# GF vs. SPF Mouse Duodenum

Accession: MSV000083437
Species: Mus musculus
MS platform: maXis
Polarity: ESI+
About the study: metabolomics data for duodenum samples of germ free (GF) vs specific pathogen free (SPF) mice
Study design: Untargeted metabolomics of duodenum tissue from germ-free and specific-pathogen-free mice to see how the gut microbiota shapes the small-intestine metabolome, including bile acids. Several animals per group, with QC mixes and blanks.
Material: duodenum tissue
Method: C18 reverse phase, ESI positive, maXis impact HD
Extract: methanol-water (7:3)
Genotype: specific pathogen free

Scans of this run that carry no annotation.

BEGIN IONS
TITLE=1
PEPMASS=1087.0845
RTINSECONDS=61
164.066 11
164.091 5
166.086 18
188.073 13
210.059 7
385.179 7
566.274 6
587.713 6
626.156 6
680.012 9
701.953 12
737.855 6
754.891 5
773.464 10
814.211 6
855.075 9
862.181 5
864.932 9
905.208 7
913.571 8
920.421 6
921.229 6
921.742 6
921.917 5
922.006 100
922.159 7
922.309 7
923.012 29
924.014 11
924.062 7
925.070 7
927.327 6
928.689 6
933.026 7
1002.528 7
1056.372 8
END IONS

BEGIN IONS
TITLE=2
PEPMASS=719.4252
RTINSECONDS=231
94.054 15
138.056 15
167.105 17
187.077 16
187.107 15
187.144 17
188.071 14
189.882 16
215.139 24
229.152 100
230.156 41
253.117 14
256.990 14
261.937 15
263.140 16
352.836 19
358.154 20
389.200 15
430.245 16
457.242 15
481.769 16
498.842 17
513.272 16
522.260 18
549.826 15
553.275 16
554.258 18
567.226 16
597.250 15
597.439 19
614.828 20
652.400 16
698.308 15
698.392 15
717.879 15
719.433 44
END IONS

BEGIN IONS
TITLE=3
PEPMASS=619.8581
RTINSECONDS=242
101.073 7
120.083 8
129.122 8
143.087 7
171.109 16
185.164 8
187.086 7
202.086 7
229.154 100
230.158 12
264.151 9
270.178 16
302.238 7
314.208 7
328.220 10
355.269 7
380.197 8
383.024 8
389.225 8
397.220 7
408.709 7
425.216 7
441.758 7
454.779 7
459.753 7
469.759 8
505.729 7
509.316 8
510.317 8
512.326 7
520.367 7
564.790 8
568.315 8
598.356 8
600.226 8
617.280 11
END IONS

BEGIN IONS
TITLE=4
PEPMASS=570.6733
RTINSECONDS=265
85.025 14
86.094 22
120.080 22
143.115 15
177.102 13
200.136 24
201.121 14
217.133 27
221.127 100
222.128 23
226.113 18
227.179 15
233.162 17
244.175 13
249.123 35
250.122 14
251.768 15
261.165 14
307.169 15
313.162 14
316.165 23
340.145 13
341.183 15
352.198 14
362.187 16
379.213 13
384.231 13
401.209 18
419.094 16
419.222 18
421.233 13
421.796 14
446.269 14
451.247 15
476.270 14
552.207 19
END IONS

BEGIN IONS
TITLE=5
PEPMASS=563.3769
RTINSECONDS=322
117.999 10
120.081 13
172.130 9
179.110 9
209.095 10
245.811 8
295.182 11
300.003 9
308.941 10
318.919 8
326.144 7
329.762 9
336.135 9
337.182 11
345.175 9
399.038 10
404.480 8
407.115 9
416.761 8
425.081 10
426.919 8
431.278 11
447.156 8
451.327 8
465.244 9
466.318 9
481.119 9
483.271 13
491.698 10
492.191 10
497.001 10
508.326 9
526.215 7
548.297 10
549.299 9
563.372 100
END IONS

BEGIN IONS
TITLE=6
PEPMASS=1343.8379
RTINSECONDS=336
189.135 5
353.135 4
377.176 5
431.329 5
432.277 5
528.346 3
529.253 8
530.253 5
576.366 4
615.625 4
700.479 5
800.453 5
806.414 4
839.565 100
839.692 5
840.391 4
840.568 90
840.683 4
841.570 23
842.558 9
844.303 5
855.510 4
856.825 4
885.509 4
899.571 4
903.493 7
932.485 6
935.474 4
936.447 4
943.920 4
1017.145 3
1017.575 4
1072.489 5
1247.864 4
1248.857 4
1335.691 7
END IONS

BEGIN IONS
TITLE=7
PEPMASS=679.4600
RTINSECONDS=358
118.094 14
149.004 9
195.101 7
214.109 8
271.124 8
281.192 8
313.282 9
315.019 8
318.185 10
348.916 9
357.174 11
357.207 10
361.129 7
367.157 8
406.715 10
437.074 8
437.254 7
466.822 7
479.935 7
487.353 9
513.868 12
517.122 8
519.298 8
527.050 8
549.197 7
550.302 7
559.898 7
567.274 8
573.017 9
589.363 9
595.110 9
610.832 9
614.975 9
620.162 9
650.367 9
679.456 100
END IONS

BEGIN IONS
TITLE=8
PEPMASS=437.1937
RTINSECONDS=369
92.054 6
97.989 5
115.952 5
120.057 5
120.081 6
136.958 4
141.071 5
146.121 6
149.019 6
167.036 7
183.112 7
200.167 7
201.032 7
216.875 7
225.944 5
229.119 4
230.892 5
241.946 4
255.024 4
266.980 5
267.071 5
271.907 5
286.123 8
294.145 4
300.865 7
303.122 11
320.259 6
329.192 5
333.124 4
336.664 4
337.244 4
344.950 5
352.956 5
387.289 6
397.186 5
437.191 100
END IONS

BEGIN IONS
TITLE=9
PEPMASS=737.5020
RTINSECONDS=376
86.092 11
121.083 10
125.059 9
175.123 14
185.157 9
249.169 9
250.168 12
282.146 9
284.196 12
311.269 13
328.186 12
343.224 9
372.225 11
384.169 11
412.810 11
431.176 11
433.139 10
437.190 20
438.202 9
439.183 9
442.205 9
469.259 9
480.561 9
506.243 9
524.970 9
548.805 9
564.298 9
580.175 10
589.685 10
605.140 11
630.201 12
653.436 9
668.265 9
685.174 9
699.221 10
737.497 100
END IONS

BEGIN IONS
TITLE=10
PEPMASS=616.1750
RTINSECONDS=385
104.103 11
153.103 12
171.008 11
179.089 12
193.109 21
195.876 12
206.059 10
223.114 11
251.125 11
257.191 11
272.054 11
305.176 10
337.284 10
358.295 10
371.243 11
405.212 13
415.233 10
415.322 11
430.191 12
439.230 10
460.222 11
471.096 12
489.206 13
489.272 13
505.882 17
507.233 13
511.369 11
515.084 13
536.055 12
557.159 71
557.548 10
558.178 19
563.638 12
598.684 11
614.186 19
616.177 100
END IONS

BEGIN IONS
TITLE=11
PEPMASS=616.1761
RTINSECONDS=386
124.935 8
149.135 9
173.127 10
187.096 11
191.032 9
245.147 9
309.186 8
337.229 9
337.268 8
339.149 8
344.876 8
347.695 9
377.261 7
381.059 10
407.175 8
409.188 8
452.185 8
457.226 8
461.750 13
466.808 8
468.248 10
469.255 10
480.200 10
527.255 8
530.286 8
536.009 7
543.213 9
557.164 37
558.166 26
559.172 13
560.904 7
567.316 7
587.361 8
613.270 8
614.191 13
616.173 100
END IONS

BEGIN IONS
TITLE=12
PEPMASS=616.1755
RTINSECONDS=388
109.027 10
216.983 8
226.123 7
233.168 8
255.167 9
281.072 7
318.014 8
337.280 8
358.192 8
377.265 13
417.163 7
417.240 7
418.484 10
447.122 7
454.890 7
473.192 21
487.058 7
487.194 8
503.140 7
515.034 7
518.994 8
543.147 10
556.145 7
557.025 8
557.164 38
558.168 16
568.196 8
571.143 9
574.187 8
574.338 7
578.884 9
605.644 7
613.427 8
614.177 14
614.442 8
616.178 100
END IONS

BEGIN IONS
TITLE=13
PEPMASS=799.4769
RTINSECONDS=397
104.106 12
105.107 9
186.175 10
213.156 8
288.242 7
343.220 9
434.377 9
445.258 8
480.491 9
483.250 7
483.533 7
484.228 11
509.765 9
518.410 9
520.335 25
520.476 7
522.348 12
531.247 7
539.303 9
539.811 8
540.316 9
542.231 8
542.317 100
542.413 12
543.324 24
544.330 13
551.290 9
561.309 9
565.532 9
566.315 8
614.344 8
751.220 7
774.996 10
795.539 13
796.547 10
797.564 7
END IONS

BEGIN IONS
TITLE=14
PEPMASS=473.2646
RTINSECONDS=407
113.889 4
120.967 6
146.003 4
154.936 4
164.010 3
176.995 7
192.960 4
195.002 9
230.834 5
282.159 4
282.276 3
286.150 3
299.996 4
308.937 3
313.272 14
314.275 3
334.700 4
346.964 3
353.258 4
372.201 3
394.780 3
415.224 12
415.764 3
421.229 3
425.737 3
426.225 4
432.176 4
433.231 100
433.298 4
433.341 3
434.236 8
448.809 3
449.197 6
450.208 3
458.283 4
468.187 3
END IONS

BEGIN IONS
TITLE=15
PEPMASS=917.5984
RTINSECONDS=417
104.105 5
155.011 3
210.160 3
214.056 3
216.062 4
284.292 3
308.297 5
338.270 3
339.289 25
339.346 5
340.290 15
349.837 3
364.248 3
412.907 3
419.256 6
420.288 4
438.298 47
439.299 16
460.275 4
462.299 17
480.240 3
480.308 100
480.367 8
480.918 3
481.238 4
481.311 27
481.376 4
482.319 4
482.353 12
483.373 3
501.247 3
509.240 3
522.353 5
523.358 3
544.337 8
561.328 3
END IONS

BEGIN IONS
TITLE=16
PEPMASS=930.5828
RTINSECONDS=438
183.155 2
198.055 3
215.233 3
217.066 2
249.047 3
270.130 3
282.878 3
290.183 3
307.103 2
309.829 3
310.313 4
322.732 3
328.165 2
341.084 3
341.305 100
342.308 30
343.311 2
344.303 3
416.251 3
464.312 4
477.729 3
482.245 3
482.323 24
482.387 3
483.326 7
487.230 2
505.404 3
546.331 2
557.201 3
557.370 2
574.273 2
581.192 2
659.309 2
758.949 2
877.018 2
927.479 2
END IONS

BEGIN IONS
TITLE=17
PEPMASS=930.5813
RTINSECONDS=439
164.013 7
214.083 6
282.724 8
283.135 6
291.264 6
309.787 6
324.875 7
332.769 6
337.268 6
338.279 8
341.305 100
341.355 8
342.309 19
343.312 11
344.311 6
344.367 6
446.286 6
456.205 6
462.295 8
466.911 9
480.300 7
480.914 6
482.325 44
483.326 24
493.236 9
498.265 6
524.434 7
533.784 7
547.339 6
596.249 6
613.201 7
622.386 6
625.057 6
678.438 7
822.161 6
894.404 7
END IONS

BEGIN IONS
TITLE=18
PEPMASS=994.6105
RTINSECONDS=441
104.105 7
106.047 7
341.303 16
341.988 9
403.289 7
423.803 9
441.373 6
466.331 7
471.259 7
472.187 6
472.242 7
473.289 11
483.253 8
487.282 11
488.278 17
506.351 7
508.296 7
510.591 8
524.351 7
524.383 9
530.267 8
537.367 8
538.400 6
543.328 6
546.352 100
546.416 7
547.359 23
547.813 6
548.294 60
548.369 18
549.299 14
550.304 6
550.608 7
552.326 9
553.237 7
574.415 10
END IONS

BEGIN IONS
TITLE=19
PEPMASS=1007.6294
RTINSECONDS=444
184.073 12
341.305 26
342.310 5
421.268 8
464.310 20
465.230 2
465.313 7
482.323 100
483.326 33
484.326 5
485.336 2
508.299 3
524.370 28
525.375 11
526.312 11
526.368 3
527.310 2
546.348 2
END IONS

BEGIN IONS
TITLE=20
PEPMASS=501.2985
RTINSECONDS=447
97.100 4
104.105 5
120.966 5
145.999 5
155.018 5
164.011 7
195.002 9
196.009 4
285.290 4
321.694 5
328.288 6
335.250 4
341.302 9
342.334 5
347.165 4
362.078 5
368.972 5
415.355 4
421.127 4
437.873 4
442.946 4
443.252 26
443.322 4
444.251 6
454.347 5
454.703 4
458.075 4
459.352 4
461.263 100
461.361 4
462.266 16
475.138 4
477.236 4
482.328 4
496.236 5
499.304 5
END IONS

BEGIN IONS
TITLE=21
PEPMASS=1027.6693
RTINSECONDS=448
104.107 15
270.080 4
337.974 4
341.313 7
359.020 4
393.967 5
402.938 4
467.358 4
483.581 4
484.254 4
484.946 4
487.279 15
488.283 7
506.373 6
522.814 5
524.305 5
524.367 10
524.420 5
525.380 5
526.372 7
528.808 5
540.080 4
543.022 4
544.830 4
546.352 100
547.357 63
547.776 5
548.358 12
549.385 4
550.300 4
550.860 5
551.383 5
571.328 5
573.620 4
646.827 4
983.566 5
END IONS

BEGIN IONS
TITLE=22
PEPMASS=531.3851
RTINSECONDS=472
89.002 10
104.113 15
137.035 15
143.013 9
154.012 9
184.071 11
192.946 11
195.005 9
203.108 11
221.073 12
228.984 14
230.952 12
234.884 8
242.283 8
269.989 10
327.194 10
337.284 9
341.312 6
343.221 7
352.351 8
373.722 6
374.060 7
387.199 7
397.213 7
414.962 5
415.213 6
416.823 10
438.243 9
459.335 8
461.233 7
471.303 5
489.220 9
515.396 6
529.174 7
529.458 7
531.385 100
END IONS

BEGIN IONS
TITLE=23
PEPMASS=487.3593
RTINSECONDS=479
87.042 15
116.015 12
124.114 6
138.096 8
139.989 8
157.102 8
176.994 10
195.073 11
229.008 6
239.178 7
255.113 10
279.289 10
292.116 8
303.183 17
325.743 7
359.296 8
367.332 8
373.218 7
391.191 8
405.309 9
425.274 9
427.220 7
462.357 9
484.347 8
484.557 11
487.360 100
END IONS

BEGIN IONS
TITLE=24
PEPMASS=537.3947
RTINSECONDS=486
98.985 11
104.107 11
112.060 14
121.099 14
132.105 14
140.070 17
149.138 12
159.119 10
162.018 13
162.056 11
184.072 24
246.232 12
256.258 11
282.275 10
284.294 14
292.150 9
299.302 12
300.293 10
317.172 11
325.280 13
341.301 11
343.063 16
365.167 14
369.205 12
370.214 9
371.167 10
372.148 10
395.228 10
400.238 13
413.259 11
458.369 12
469.359 9
526.444 13
535.150 12
535.329 12
537.396 100
END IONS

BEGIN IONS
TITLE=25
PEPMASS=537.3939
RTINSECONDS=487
86.095 13
131.085 12
142.945 10
143.011 11
144.107 13
147.110 11
169.159 11
170.135 13
182.086 9
183.950 9
184.072 22
189.844 16
190.091 12
207.139 12
249.007 14
308.107 13
331.147 13
347.197 12
351.292 13
383.297 11
387.183 14
398.804 10
421.226 11
433.749 14
457.351 21
458.342 13
489.233 9
493.278 9
506.714 11
517.131 9
518.361 17
521.261 13
533.000 9
535.326 15
535.366 11
537.400 100
END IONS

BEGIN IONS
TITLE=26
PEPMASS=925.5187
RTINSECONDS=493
95.056 9
135.117 8
142.948 8
157.049 8
180.892 7
246.300 10
299.287 7
319.267 8
329.888 8
337.271 100
338.274 38
338.932 10
399.183 7
401.065 7
409.271 10
453.248 8
468.312 8
479.128 8
514.308 10
527.332 8
537.387 16
578.621 8
614.782 9
677.987 9
718.491 9
725.561 12
746.389 7
807.046 8
907.488 8
921.494 8
922.010 94
922.370 8
923.020 44
923.957 8
924.011 13
925.506 8
END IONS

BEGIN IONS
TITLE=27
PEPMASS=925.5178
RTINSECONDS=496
107.091 8
151.147 6
185.068 6
244.917 6
287.986 7
309.004 6
330.217 6
337.272 100
338.280 16
339.313 6
407.316 6
407.372 7
438.322 7
450.264 7
511.194 8
511.396 9
517.225 8
540.395 6
542.495 6
561.809 6
567.245 7
599.512 7
600.499 12
616.692 6
640.272 7
678.982 7
726.560 6
727.554 7
757.526 6
842.139 6
853.547 6
909.514 6
922.008 43
923.016 33
923.373 6
924.016 10
END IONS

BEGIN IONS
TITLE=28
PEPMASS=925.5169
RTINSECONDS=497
155.008 9
163.146 11
263.135 9
293.245 13
301.247 12
315.185 10
337.274 67
337.354 10
338.274 30
382.966 13
405.188 11
409.199 9
431.247 9
433.268 11
453.267 9
459.940 10
491.271 9
505.229 9
518.363 9
537.408 15
538.405 13
540.409 9
543.792 10
546.349 10
549.089 9
596.157 10
645.155 10
669.803 10
725.544 10
727.599 10
857.151 11
891.440 9
922.014 100
922.183 9
923.015 36
924.015 17
END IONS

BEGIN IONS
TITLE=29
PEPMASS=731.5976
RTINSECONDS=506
87.099 7
104.101 9
131.977 7
133.093 9
146.984 9
148.926 7
169.025 8
183.204 9
184.072 100
219.064 7
240.285 10
279.076 8
291.209 7
324.269 7
327.093 9
339.287 7
373.256 12
378.326 7
383.149 7
393.253 9
399.141 9
400.062 7
402.320 8
405.165 8
405.292 8
416.226 8
417.342 11
423.173 11
437.153 7
453.250 8
478.341 8
502.935 9
530.528 9
581.090 7
597.939 7
728.296 7
END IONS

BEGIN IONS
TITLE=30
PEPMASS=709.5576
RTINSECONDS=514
109.104 6
117.053 7
136.080 7
139.017 7
140.072 6
163.110 5
166.081 6
172.020 6
184.071 37
185.077 6
186.075 18
307.120 8
343.681 7
349.112 5
349.211 29
349.299 7
350.216 13
351.246 14
353.265 97
354.270 11
354.305 6
355.258 13
356.205 5
361.159 9
377.265 5
379.281 100
380.288 15
381.183 9
381.289 8
409.159 5
409.280 6
465.092 7
530.098 6
706.558 7
707.330 5
707.520 8
END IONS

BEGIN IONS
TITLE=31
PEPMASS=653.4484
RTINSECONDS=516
87.044 7
111.115 7
127.083 6
140.068 11
170.117 7
185.008 5
197.054 6
205.133 6
245.219 5
252.162 8
264.866 6
268.046 6
289.066 6
293.180 7
321.242 11
325.244 5
347.272 7
348.258 5
349.053 5
349.212 100
349.255 21
350.213 30
350.262 6
351.213 7
353.266 9
370.110 6
375.256 5
384.192 6
388.290 9
403.202 7
407.280 6
466.374 5
513.277 7
523.178 6
650.340 5
651.238 6
END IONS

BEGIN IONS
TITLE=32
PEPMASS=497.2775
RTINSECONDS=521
104.105 12
107.083 8
137.007 11
141.052 8
142.086 12
161.133 11
164.912 6
165.917 7
167.084 12
170.994 8
180.862 10
184.073 30
185.073 11
187.112 7
249.144 8
267.152 13
275.075 9
308.131 15
339.932 7
345.079 9
361.934 7
365.182 11
372.228 8
377.188 8
387.155 8
395.061 12
398.077 7
441.221 23
442.209 12
445.384 12
449.256 11
453.250 9
465.229 8
492.452 7
495.342 9
497.278 100
END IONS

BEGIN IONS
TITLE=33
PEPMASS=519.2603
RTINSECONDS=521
140.863 8
143.018 7
146.982 5
149.913 6
184.075 13
187.148 7
219.070 6
223.028 7
223.096 6
229.185 5
237.000 9
252.046 6
264.242 7
297.063 7
307.103 15
308.112 6
363.281 7
379.272 7
399.300 7
412.043 5
420.251 7
455.055 6
457.377 9
458.394 7
459.248 12
460.243 7
461.284 7
461.361 5
491.323 7
505.756 7
516.109 6
517.012 8
517.327 15
517.345 6
517.363 11
519.260 100
END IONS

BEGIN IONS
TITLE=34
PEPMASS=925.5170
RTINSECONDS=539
79.053 8
99.994 12
105.109 9
155.013 8
157.116 10
211.031 12
230.053 11
247.056 11
261.744 9
264.245 8
284.009 9
285.972 9
288.087 10
335.252 10
337.102 10
337.273 85
338.277 33
362.176 9
450.318 9
482.009 8
484.264 9
537.398 16
538.424 10
553.243 10
599.506 8
606.065 10
663.332 9
664.571 10
725.561 12
725.633 8
726.533 10
917.691 9
922.005 100
922.134 10
923.010 33
923.058 18
END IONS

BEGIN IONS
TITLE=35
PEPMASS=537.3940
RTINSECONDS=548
97.064 14
97.101 14
125.079 8
125.132 12
133.103 9
139.109 13
157.126 10
165.168 9
184.068 10
193.087 13
197.040 9
234.990 9
247.237 9
253.113 9
281.305 10
282.284 18
283.296 9
284.280 12
299.315 9
300.283 9
303.020 9
308.952 9
336.211 12
340.963 10
357.165 10
365.147 8
372.957 9
381.190 11
405.206 9
475.337 9
496.286 9
507.278 17
534.886 8
535.267 16
535.351 13
537.394 100
END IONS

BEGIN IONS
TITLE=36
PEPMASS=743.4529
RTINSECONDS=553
99.116 3
134.983 4
149.094 3
159.088 3
184.069 3
251.128 3
256.872 3
264.271 3
269.995 3
274.732 3
284.153 3
284.820 3
293.252 3
300.137 3
317.107 3
329.174 4
339.281 4
371.166 3
380.337 4
383.221 100
383.997 5
384.225 17
385.038 3
385.221 12
385.454 3
388.333 4
405.160 3
417.192 3
484.285 3
517.686 3
532.498 3
540.108 3
604.436 3
607.617 3
677.392 3
741.726 3
END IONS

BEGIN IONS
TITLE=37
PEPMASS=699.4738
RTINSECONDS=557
89.069 6
117.087 4
117.111 6
125.001 7
157.101 5
162.907 3
163.141 3
175.100 4
175.132 7
181.092 4
184.073 100
191.095 3
285.246 4
316.206 3
332.229 4
339.244 3
343.976 3
357.196 5
360.294 5
381.318 4
389.306 3
421.413 3
424.352 3
459.271 3
465.362 4
487.238 4
494.934 4
497.278 3
531.064 4
534.198 4
538.862 3
578.143 4
632.999 4
636.490 4
664.315 4
699.474 14
END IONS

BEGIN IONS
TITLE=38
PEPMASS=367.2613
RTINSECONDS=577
109.106 29
122.102 23
124.076 21
125.001 19
151.064 19
158.988 16
183.189 21
184.075 24
184.166 24
184.891 20
185.078 33
185.171 16
185.235 9
196.957 15
222.230 21
231.133 15
235.097 12
248.821 22
262.259 18
265.267 14
291.783 12
305.284 17
323.283 12
324.325 100
325.339 31
344.116 13
347.406 20
349.309 19
END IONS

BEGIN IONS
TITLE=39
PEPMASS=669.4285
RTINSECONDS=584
87.043 18
132.105 14
145.082 29
171.106 14
198.091 16
200.122 44
203.124 77
229.146 37
233.175 16
251.144 14
261.165 15
269.140 14
283.293 16
307.211 14
319.214 20
321.234 16
322.243 16
342.765 17
371.270 15
403.150 14
414.217 15
415.231 23
429.161 13
466.211 13
525.458 14
528.397 13
619.399 16
639.466 13
648.631 13
652.625 15
658.084 14
666.413 16
666.644 19
667.386 14
667.444 19
669.431 100
END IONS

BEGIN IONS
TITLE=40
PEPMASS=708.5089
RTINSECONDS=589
96.894 13
113.057 11
117.091 12
124.999 24
163.845 11
178.118 15
184.072 100
185.077 35
186.086 14
190.900 13
205.110 13
216.071 11
305.179 13
323.021 12
325.818 14
343.224 11
351.199 11
403.310 11
404.756 13
425.352 11
495.261 20
503.484 12
504.256 14
534.188 17
542.407 15
551.327 46
552.326 43
607.393 21
608.395 26
663.452 47
663.503 19
664.452 36
665.460 19
705.491 12
706.424 12
706.519 12
END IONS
